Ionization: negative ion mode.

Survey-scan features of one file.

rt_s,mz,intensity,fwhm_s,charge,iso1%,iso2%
608,676.363,2.6e1,14,-,-,-
608,178.980,1.3e1,5,-,-,-
608,174.874,9.1e0,4,-,-,-
609,249.151,1.4e1,4,-,-,-
609,199.853,1.1e1,6,-,-,-
609,265.144,9.1e0,3,-,-,-
609,199.804,8.1e0,4,-,-,-
609,114.941,1.4e1,4,-,-,-
609,165.906,7.1e0,4,-,-,-
610,127.872,2.3e1,13,-,-,-
610,145.931,1.7e1,4,-,-,-
610,339.202,1.3e1,4,-,-,-
610,146.945,1.1e1,5,-,-,-
610,153.877,6.6e0,5,-,-,-
610,218.868,1.5e1,4,-,-,-
610,125.925,1.4e1,3,-,-,-
610,207.831,8.1e0,4,-,-,-
611,200.867,1.0e1,3,-,-,-
611,135.902,7.1e0,4,-,-,-
611,136.873,4.1e0,4,-,-,-
611,722.380,1.6e1,3,-,-,-
611,170.834,1.5e1,15,-,-,-
611,118.992,1.2e1,7,-,-,-
612,161.870,8.1e0,5,-,-,-
612,112.986,8.1e0,7,-,-,-
612,177.849,4.1e0,5,-,-,-
612,100.930,2.6e1,5,-,-,-
613,206.975,1.6e1,11,-,-,-
613,397.139,5.0e0,6,-,-,-
613,178.860,5.1e0,5,-,-,-
614,134.898,1.8e1,7,-,-,-
614,129.871,9.1e0,7,-,-,-
615,137.010,3.5e1,41,-,-,-
615,114.935,8.1e0,4,-,-,-
615,265.147,6.1e0,6,-,-,-
615,153.879,7.5e0,3,-,-,-
616,160.845,2.3e1,5,-,-,-
616,215.867,5.1e0,3,-,-,-
616,141.868,1.2e1,12,-,-,-
616,101.938,7.5e0,4,-,-,-
616,122.896,6.1e0,4,-,-,-
617,722.357,1.2e1,4,-,-,-
617,143.990,6.1e0,4,-,-,-
617,136.897,1.2e1,7,-,-,-
617,208.840,5.1e0,4,-,-,-
618,117.928,2.7e1,5,-,-,-
618,197.811,2.3e1,7,-,-,-
618,103.921,1.3e1,12,-,-,-
618,134.991,9.3e0,5,-,-,-
618,123.898,7.4e0,5,-,-,-
618,113.928,5.1e0,4,-,-,-
618,170.835,1.5e1,6,-,-,-
618,486.283,1.0e1,6,-,-,-
618,172.839,9.6e0,5,-,-,-
619,134.894,1.5e1,4,-,-,-
620,164.839,9.1e0,4,-,-,-
621,160.847,1.8e1,4,-,-,-
621,162.984,1.1e1,8,-,-,-
621,118.932,1.0e1,9,-,-,-
621,199.853,1.9e1,3,-,-,-
622,134.896,2.6e1,5,-,-,-
622,485.277,2.3e1,5,-,-,-
622,722.362,1.0e1,4,-,-,-
622,114.934,1.1e1,4,-,-,-
622,206.966,9.1e0,7,-,-,-
623,161.870,1.0e1,7,-,-,-
623,178.974,9.1e0,7,-,-,-
623,125.875,3.6e1,39,-,-,-
624,195.809,1.6e1,6,-,-,-
624,649.274,5.1e0,3,-,-,-
625,160.841,2.3e1,7,-,-,-
625,339.199,1.3e1,8,-,-,-
625,368.968,4.1e0,4,-,-,-
625,162.841,2.1e1,16,-,-,-
625,122.898,7.1e0,5,-,-,-
626,144.923,1.5e1,3,-,-,-
626,405.269,1.4e1,4,-,-,-
626,143.866,6.2e0,5,-,-,-
627,155.866,5.1e0,5,-,-,-
628,173.868,1.2e1,5,-,-,-
628,162.982,1.0e1,6,-,-,-
628,172.865,7.4e0,4,-,-,-
628,143.860,4.1e0,4,-,-,-
629,118.899,4.1e0,6,-,-,-
630,207.838,1.4e1,5,-,-,-
630,179.843,9.1e0,5,-,-,-
630,172.828,9.8e0,5,-,-,-
630,164.836,7.1e0,4,-,-,-
630,163.863,6.6e0,4,-,-,-
631,162.980,1.0e1,5,-,-,-
631,272.785,1.2e1,2,-,-,-
632,137.009,3.8e1,17,-,-,-
632,170.830,1.4e1,6,-,-,-
632,485.282,8.1e0,5,-,-,-
632,143.865,7.1e0,5,-,-,-
632,206.825,7.1e0,4,-,-,-
632,117.927,2.1e1,5,-,-,-
632,200.856,6.1e0,5,-,-,-
633,197.810,2.1e1,6,-,-,-
633,114.937,1.6e1,11,-,-,-
633,178.977,1.1e1,5,-,-,-
633,101.937,1.0e1,5,-,-,-
633,147.887,6.4e0,4,-,-,-
634,218.880,5.1e0,5,-,-,-
634,134.894,2.4e1,14,-,-,-
634,164.839,1.1e1,7,-,-,-
634,128.927,6.1e0,10,-,-,-
635,418.961,1.2e1,5,-,-,-
635,100.932,3.2e1,18,-,-,-
635,102.948,2.9e1,8,-,-,-
635,144.917,1.0e1,6,-,-,-
635,189.864,6.1e0,4,-,-,-
636,172.870,9.7e0,3,-,-,-
637,195.814,2.2e1,5,-,-,-
637,145.929,1.1e1,9,-,-,-
637,112.986,8.1e0,4,-,-,-
637,183.020,7.7e0,6,-,-,-
637,458.009,7.1e0,9,-,-,-
637,182.865,6.1e0,5,-,-,-
637,209.840,5.1e0,3,-,-,-
638,136.894,1.1e1,7,-,-,-
638,439.943,1.7e1,7,-,-,-
638,101.939,1.3e1,4,-,-,-
639,160.846,2.5e1,5,-,-,-
639,170.835,1.6e1,11,-,-,-
639,405.271,1.2e1,3,-,-,-
639,208.833,4.1e0,4,-,-,-
639,134.988,1.1e1,10,-,-,-
639,123.904,8.1e0,4,-,-,-
640,117.930,2.7e1,6,-,-,-
640,168.836,9.5e0,6,-,-,-
640,118.990,8.1e0,3,-,-,-
641,102.951,2.7e1,9,-,-,-
641,178.982,9.8e0,6,-,-,-
641,101.931,8.1e0,4,-,-,-
641,430.050,6.6e0,6,-,-,-
641,154.948,3.0e0,5,-,-,-
642,145.933,9.6e0,5,-,-,-
642,206.967,1.2e1,4,-,-,-
643,125.927,1.8e1,5,-,-,-
643,437.954,1.6e1,6,-,-,-
643,112.983,8.1e0,9,-,-,-
644,101.941,9.5e0,5,-,-,-
644,114.931,9.4e0,3,-,-,-
644,155.874,5.1e0,4,-,-,-
644,127.874,1.8e1,4,-,-,-
644,144.920,1.0e1,4,-,-,-
644,103.918,9.4e0,5,-,-,-
644,141.869,8.1e0,5,-,-,-
644,101.923,4.1e0,4,-,-,-
645,151.875,5.1e0,8,-,-,-
645,100.933,3.0e1,14,-,-,-
645,134.985,7.1e0,3,-,-,-
646,159.867,1.1e1,7,-,-,-
647,146.939,1.3e1,4,-,-,-
647,217.866,6.7e0,7,-,-,-
647,143.863,5.3e0,5,-,-,-
647,171.898,5.1e0,3,-,-,-
648,178.978,1.1e1,6,-,-,-
648,438.943,3.0e0,4,-,-,-
649,137.009,3.2e1,28,-,-,-
649,102.947,2.2e1,16,-,-,-
649,118.994,9.1e0,14,-,-,-
649,485.281,8.1e0,5,-,-,-
649,160.844,2.7e1,13,-,-,-
649,145.937,1.1e1,3,-,-,-
650,162.985,1.0e1,9,-,-,-
650,439.946,9.1e0,4,-,-,-
650,216.858,7.1e0,2,-,-,-
650,134.896,3.0e1,4,-,-,-
650,206.975,1.7e1,4,-,-,-
650,172.833,1.2e1,4,-,-,-
650,439.940,1.1e1,4,-,-,-
651,125.931,1.6e1,6,-,-,-
651,170.832,1.5e1,4,-,-,-
651,128.929,7.4e0,3,-,-,-
651,162.980,1.2e1,3,-,-,-
651,101.941,1.0e1,2,-,-,-
651,145.929,9.1e0,4,-,-,-
651,206.828,5.1e0,5,-,-,-
653,125.873,2.7e1,5,-,-,-
653,134.893,2.2e1,5,-,-,-
653,114.930,1.1e1,6,-,-,-
653,419.978,6.8e0,5,-,-,-
654,141.868,1.3e1,4,-,-,-
654,135.898,6.1e0,5,-,-,-
654,449.971,5.1e0,4,-,-,-
654,405.278,1.3e1,5,-,-,-
654,118.929,9.3e0,6,-,-,-
654,134.986,9.1e0,5,-,-,-
655,199.855,1.2e1,11,-,-,-
655,146.940,1.1e1,5,-,-,-
655,172.866,1.1e1,6,-,-,-
655,155.872,5.1e0,5,-,-,-
656,206.974,1.8e1,10,-,-,-
656,165.852,4.1e0,7,-,-,-
656,430.051,4.1e0,4,-,-,-
657,117.928,3.0e1,27,-,-,-
657,379.217,9.6e0,4,-,-,-
657,270.872,5.3e0,11,-,-,-
